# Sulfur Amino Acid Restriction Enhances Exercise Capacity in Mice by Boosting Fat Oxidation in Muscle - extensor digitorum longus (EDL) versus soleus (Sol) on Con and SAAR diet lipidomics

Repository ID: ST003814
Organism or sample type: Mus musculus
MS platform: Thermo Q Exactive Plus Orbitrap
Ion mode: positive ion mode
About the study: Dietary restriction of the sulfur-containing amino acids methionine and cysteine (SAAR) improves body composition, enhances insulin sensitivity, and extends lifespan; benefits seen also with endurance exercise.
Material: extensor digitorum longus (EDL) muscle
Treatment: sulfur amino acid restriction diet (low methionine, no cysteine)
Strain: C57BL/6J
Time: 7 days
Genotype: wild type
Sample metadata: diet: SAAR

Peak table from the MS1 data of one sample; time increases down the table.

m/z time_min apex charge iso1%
949.647 20.53 3.0e5 1 57
964.832 20.53 2.9e5 - -
832.776 20.55 3.9e5 1 60
669.630 20.55 3.3e5 1 42
956.863 20.58 1.7e6 1 69
933.788 20.58 9.4e5 1 66
791.705 20.58 6.4e5 1 67
671.574 20.58 2.1e5 - -
908.806 20.60 1.4e6 1 75
895.774 20.60 3.3e5 - -
965.838 20.60 1.9e5 1 54
577.628 20.62 7.8e5 1 38
834.792 20.62 7.3e5 1 65
858.791 20.62 4.2e5 1 74
594.655 20.65 1.6e6 1 43
884.806 20.65 3.8e5 1 66
921.790 20.65 3.3e5 - -
940.832 20.65 3.3e5 - -
922.880 20.67 1.2e6 1 74
857.757 20.67 6.5e5 1 63
908.861 20.67 6.2e5 1 60
551.504 20.67 3.3e5 1 47
860.807 20.69 9.0e5 1 54
934.822 20.69 3.4e5 1 66
579.535 20.71 5.6e5 1 45
910.817 20.71 4.0e5 1 63
883.773 20.74 1.4e6 1 69
950.875 20.74 2.7e5 1 76
942.849 20.76 8.5e5 1 67
605.551 20.78 6.6e5 1 40
886.822 20.78 3.0e5 1 74
976.891 20.81 3.2e5 1 61
909.788 20.83 1.8e6 1 67
758.570 20.83 7.4e5 - -
782.572 20.83 6.1e5 - -
760.586 20.83 5.4e5 - -
960.860 20.83 2.7e5 1 67
